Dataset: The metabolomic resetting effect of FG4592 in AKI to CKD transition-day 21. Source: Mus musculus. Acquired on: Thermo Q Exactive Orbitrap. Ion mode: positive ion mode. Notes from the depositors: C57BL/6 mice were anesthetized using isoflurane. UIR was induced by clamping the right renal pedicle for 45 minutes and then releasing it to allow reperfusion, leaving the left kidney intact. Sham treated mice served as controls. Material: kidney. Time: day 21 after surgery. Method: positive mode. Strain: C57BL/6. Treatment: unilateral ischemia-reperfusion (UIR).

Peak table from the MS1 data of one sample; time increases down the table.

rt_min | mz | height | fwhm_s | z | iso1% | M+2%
2.94 | 146.1 | 4.2e5 | 18 | - | - | -
2.94 | 229.2 | 2.7e5 | 11 | - | - | -
2.94 | 150.1 | 2.6e5 | 11 | - | - | -
2.94 | 120.1 | 2.2e5 | 8 | - | - | -
2.94 | 179.1 | 2.2e5 | 28 | - | - | -
2.94 | 230.0 | 2.0e5 | 9 | - | - | -
2.94 | 117.1 | 1.7e5 | 9 | - | - | -
2.94 | 247.0 | 1.6e5 | 6 | - | - | -
2.96 | 131.1 | 7.0e5 | 6 | - | - | -
2.96 | 134.0 | 5.2e5 | 12 | - | - | -
2.96 | 202.2 | 3.7e5 | 9 | - | - | -
2.96 | 537.2 | 3.1e5 | 15 | - | - | -
2.96 | 297.1 | 2.9e5 | 15 | - | - | -
2.96 | 115.1 | 2.6e5 | 13 | - | - | -
2.96 | 291.1 | 2.1e5 | 18 | - | - | -
2.96 | 141.1 | 1.8e5 | 50 | - | - | -
2.96 | 167.0 | 1.7e5 | 28 | - | - | -
2.96 | 193.1 | 1.5e5 | 28 | - | - | -
2.96 | 314.1 | 1.5e5 | 14 | - | - | -
2.99 | 294.2 | 1.3e6 | 8 | - | - | -
2.99 | 128.1 | 1.1e6 | 19 | - | - | -
2.99 | 160.0 | 8.5e5 | 12 | 1 | 18 | -
2.99 | 162.0 | 3.6e5 | 8 | - | - | -
2.99 | 221.1 | 3.3e5 | 6 | - | - | -
2.99 | 182.1 | 2.5e5 | 9 | - | - | -
2.99 | 117.1 | 2.0e5 | 16 | - | - | -
3.01 | 248.1 | 2.5e5 | 7 | - | - | -
3.04 | 127.1 | 7.0e5 | 6 | - | - | -
3.04 | 107.1 | 5.1e5 | 21 | - | - | -
3.04 | 166.1 | 4.8e5 | 10 | - | - | -
3.04 | 270.1 | 4.5e5 | 16 | - | - | -
3.06 | 127.0 | 2.6e6 | 6 | - | - | -
3.06 | 150.0 | 1.9e6 | 10 | - | - | -
3.06 | 102.1 | 1.6e6 | 7 | - | - | -
3.06 | 138.0 | 1.1e6 | 13 | - | - | -
3.06 | 410.2 | 1.0e6 | 4 | - | - | -
3.06 | 183.0 | 8.4e5 | 7 | - | - | -
3.06 | 126.1 | 7.7e5 | 6 | - | - | -
3.06 | 114.1 | 5.7e5 | 214 | - | - | -
3.06 | 237.2 | 5.3e5 | 22 | - | - | -
3.06 | 264.1 | 3.2e5 | 6 | - | - | -
3.06 | 115.1 | 2.8e5 | 7 | - | - | -
3.06 | 125.1 | 2.8e5 | 22 | - | - | -
3.06 | 194.1 | 1.9e5 | 27 | - | - | -
3.06 | 400.2 | 1.7e5 | 9 | - | - | -
3.08 | 153.1 | 2.7e6 | 4 | - | - | -
3.08 | 205.1 | 2.6e6 | 18 | - | - | -
3.08 | 113.0 | 2.0e6 | 10 | - | - | -
3.08 | 116.1 | 1.1e6 | 41 | - | - | -
3.08 | 137.1 | 3.7e5 | 15 | - | - | -
3.08 | 121.1 | 2.8e5 | 13 | - | - | -
3.08 | 234.1 | 2.5e5 | 9 | - | - | -
3.08 | 101.1 | 2.4e5 | 16 | - | - | -
3.08 | 275.1 | 2.2e5 | 4 | - | - | -
3.08 | 162.1 | 2.2e5 | 30 | - | - | -
3.08 | 174.1 | 2.0e5 | 15 | - | - | -
3.08 | 172.1 | 1.7e5 | 10 | - | - | -
3.08 | 282.1 | 1.7e5 | 12 | - | - | -
3.08 | 164.1 | 1.6e5 | 12 | - | - | -
3.08 | 100.1 | 1.5e5 | 10 | - | - | -
3.11 | 145.0 | 2.4e6 | 40 | - | - | -
3.11 | 410.3 | 1.7e6 | 9 | 1 | 31 | 5
3.11 | 202.2 | 1.0e6 | 9 | - | - | -
3.11 | 136.1 | 6.6e5 | 53 | - | - | -
3.11 | 221.1 | 5.6e5 | 27 | - | - | -
3.11 | 331.3 | 3.6e5 | 224 | - | - | -
3.11 | 268.1 | 1.6e5 | 10 | - | - | -
3.13 | 276.1 | 1.3e6 | 25 | 1 | 15 | -
3.13 | 182.1 | 3.6e5 | 9 | - | - | -
3.13 | 115.1 | 2.7e5 | 9 | - | - | -
3.13 | 317.1 | 2.6e5 | 52 | - | - | -
3.13 | 239.1 | 1.9e5 | 15 | - | - | -
3.13 | 313.3 | 1.7e5 | 138 | - | - | -
3.13 | 148.1 | 1.5e5 | 10 | - | - | -
3.16 | 128.1 | 1.1e6 | 6 | - | - | -
3.16 | 138.1 | 5.4e5 | 21 | - | - | -
3.16 | 133.1 | 5.3e5 | 10 | - | - | -
3.16 | 231.2 | 3.3e5 | 12 | - | - | -
3.16 | 169.1 | 2.9e5 | 30 | - | - | -
3.16 | 185.1 | 2.9e5 | 9 | - | - | -
3.16 | 150.1 | 2.6e5 | 32 | - | - | -
3.16 | 173.1 | 2.1e5 | 12 | - | - | -
3.18 | 145.1 | 2.2e6 | 6 | 1 | 18 | -
3.18 | 199.2 | 6.2e5 | 32 | - | - | -
3.18 | 249.1 | 3.5e5 | 35 | - | - | -
3.18 | 129.1 | 3.2e5 | 6 | - | - | -
3.18 | 234.1 | 3.2e5 | 9 | - | - | -
3.18 | 142.1 | 2.7e5 | 26 | - | - | -
3.18 | 154.0 | 2.1e5 | 9 | - | - | -
3.18 | 246.1 | 2.0e5 | 16 | - | - | -
3.18 | 141.1 | 1.9e5 | 22 | - | - | -
3.18 | 188.1 | 1.7e5 | 24 | - | - | -
3.18 | 117.1 | 1.6e5 | 36 | - | - | -
3.21 | 127.0 | 2.5e6 | 18 | - | - | -
3.21 | 154.0 | 9.6e5 | 6 | - | - | -
3.21 | 126.1 | 8.6e5 | 12 | - | - | -
3.21 | 264.1 | 6.3e5 | 13 | - | - | -
3.21 | 158.1 | 5.3e5 | 16 | - | - | -
3.21 | 204.1 | 4.8e5 | 13 | - | - | -
3.21 | 185.1 | 3.7e5 | 29 | - | - | -
3.21 | 287.1 | 2.5e5 | 124 | - | - | -
3.21 | 154.0 | 2.4e5 | 7 | - | - | -
3.21 | 142.0 | 2.3e5 | 10 | - | - | -
3.21 | 168.1 | 2.3e5 | 21 | - | - | -
3.21 | 179.1 | 2.2e5 | 15 | - | - | -
3.23 | 294.2 | 2.7e6 | 13 | - | - | -
3.23 | 123.1 | 2.2e6 | 18 | - | - | -
3.23 | 166.1 | 4.7e5 | 19 | - | - | -
3.23 | 99.0 | 2.4e5 | 12 | - | - | -
3.23 | 117.1 | 2.0e5 | 9 | - | - | -
3.26 | 128.1 | 1.1e6 | 27 | - | - | -
3.26 | 130.1 | 7.2e5 | 37 | 1 | 9 | -
3.26 | 223.1 | 6.4e5 | 225 | - | - | -
3.26 | 132.0 | 6.1e5 | 31 | - | - | -
3.26 | 107.1 | 5.0e5 | 19 | - | - | -
3.26 | 140.1 | 4.1e5 | 62 | - | - | -
3.26 | 153.1 | 3.9e5 | 13 | - | - | -
3.26 | 99.1 | 3.9e5 | 10 | - | - | -
3.26 | 152.1 | 3.0e5 | 18 | - | - | -
3.26 | 211.1 | 2.6e5 | 10 | - | - | -
3.26 | 229.2 | 2.2e5 | 16 | - | - | -
3.28 | 150.0 | 2.0e6 | 10 | - | - | -
3.28 | 133.1 | 1.4e6 | 9 | - | - | -
3.28 | 139.0 | 2.6e5 | 35 | - | - | -
3.28 | 125.1 | 2.3e5 | 28 | - | - | -
3.31 | 205.1 | 2.4e6 | 6 | 1 | 14 | 2
3.31 | 171.1 | 2.2e6 | 24 | 1 | 11 | -
3.31 | 104.1 | 1.4e6 | 57 | - | - | -
3.31 | 144.1 | 8.9e5 | 10 | 1 | 19 | -
3.31 | 126.1 | 8.5e5 | 28 | 1 | 17 | -
3.31 | 182.1 | 6.0e5 | 10 | - | - | -
3.31 | 144.1 | 5.7e5 | 25 | - | - | -
3.31 | 237.2 | 4.5e5 | 6 | - | - | -
3.31 | 148.1 | 1.5e5 | 21 | - | - | -
3.33 | 153.0 | 1.2e6 | 6 | - | - | -
3.33 | 88.1 | 2.6e5 | 40 | - | - | -
3.33 | 326.1 | 2.5e5 | 16 | - | - | -
3.33 | 174.1 | 2.5e5 | 19 | - | - | -
3.35 | 128.1 | 9.3e5 | 10 | - | - | -
3.35 | 127.1 | 6.0e5 | 6 | - | - | -
3.35 | 364.1 | 2.4e5 | 12 | - | - | -
3.35 | 197.1 | 1.5e5 | 29 | - | - | -
3.38 | 102.1 | 1.5e6 | 27 | - | - | -
3.38 | 160.0 | 8.0e5 | 6 | - | - | -
3.38 | 211.1 | 2.1e5 | 16 | - | - | -
3.38 | 229.2 | 2.0e5 | 13 | - | - | -
3.38 | 167.1 | 1.6e5 | 46 | - | - | -
3.40 | 205.1 | 2.2e6 | 7 | 1 | 15 | 2
3.40 | 182.1 | 1.4e6 | 6 | - | - | -
3.40 | 237.2 | 4.5e5 | 6 | 1 | 25 | -
3.40 | 121.1 | 2.6e5 | 10 | - | - | -
3.40 | 170.1 | 1.8e5 | 21 | - | - | -
3.43 | 113.0 | 2.7e6 | 22 | - | - | -
3.43 | 145.0 | 2.3e6 | 13 | - | - | -
3.43 | 245.1 | 5.2e5 | 7 | - | - | -
3.43 | 115.0 | 4.8e5 | 9 | - | - | -
3.43 | 133.1 | 4.5e5 | 7 | - | - | -
3.43 | 137.1 | 3.9e5 | 7 | - | - | -
3.43 | 100.1 | 2.2e5 | 7 | - | - | -
3.43 | 163.0 | 1.9e5 | 19 | - | - | -
3.43 | 228.2 | 1.5e5 | 19 | - | - | -
3.45 | 144.1 | 8.7e5 | 15 | - | - | -
3.45 | 138.1 | 5.0e5 | 28 | - | - | -
3.45 | 237.1 | 4.3e5 | 10 | 1 | 26 | -
3.45 | 245.1 | 4.2e5 | 6 | - | - | -
3.45 | 129.1 | 4.1e5 | 10 | - | - | -
3.45 | 128.1 | 3.4e5 | 19 | - | - | -
3.45 | 99.0 | 2.8e5 | 63 | - | - | -
3.45 | 179.1 | 2.2e5 | 19 | - | - | -
3.45 | 241.1 | 2.1e5 | 19 | - | - | -
3.45 | 84.1 | 1.6e5 | 22 | - | - | -
3.48 | 160.0 | 8.6e5 | 9 | - | - | -
3.48 | 199.2 | 6.7e5 | 68 | 1 | 15 | -
3.48 | 133.1 | 5.5e5 | 4 | - | - | -
3.48 | 151.1 | 4.9e5 | 27 | - | - | -
3.48 | 213.1 | 3.6e5 | 16 | - | - | -
3.48 | 147.0 | 2.8e5 | 7 | - | - | -
3.48 | 142.1 | 2.5e5 | 54 | - | - | -
3.48 | 112.1 | 2.4e5 | 63 | - | - | -
3.48 | 158.0 | 2.1e5 | 56 | - | - | -
3.48 | 117.1 | 1.7e5 | 15 | - | - | -
3.50 | 153.0 | 9.3e5 | 41 | - | - | -
3.50 | 115.0 | 4.8e5 | 7 | - | - | -
3.50 | 140.0 | 3.9e5 | 85 | - | - | -
3.50 | 163.0 | 1.8e5 | 16 | - | - | -
3.50 | 248.1 | 1.6e5 | 6 | - | - | -
3.53 | 133.1 | 6.7e5 | 4 | - | - | -
3.53 | 156.1 | 2.0e5 | 61 | - | - | -
3.55 | 127.0 | 2.3e6 | 9 | 1 | 7 | -
3.55 | 123.1 | 1.9e6 | 10 | - | - | -
3.55 | 101.1 | 1.7e6 | 7 | - | - | -
3.55 | 155.0 | 7.2e5 | 6 | - | - | -
3.55 | 167.0 | 3.0e5 | 33 | - | - | -
3.55 | 160.1 | 3.0e5 | 52 | - | - | -
3.55 | 119.0 | 2.6e5 | 12 | - | - | -
3.55 | 154.1 | 2.5e5 | 43 | - | - | -
3.55 | 229.2 | 1.8e5 | 6 | - | - | -
3.55 | 228.2 | 1.6e5 | 13 | - | - | -
3.58 | 145.0 | 2.5e6 | 16 | 1 | 16 | -
3.58 | 206.1 | 3.4e5 | 8 | - | - | -
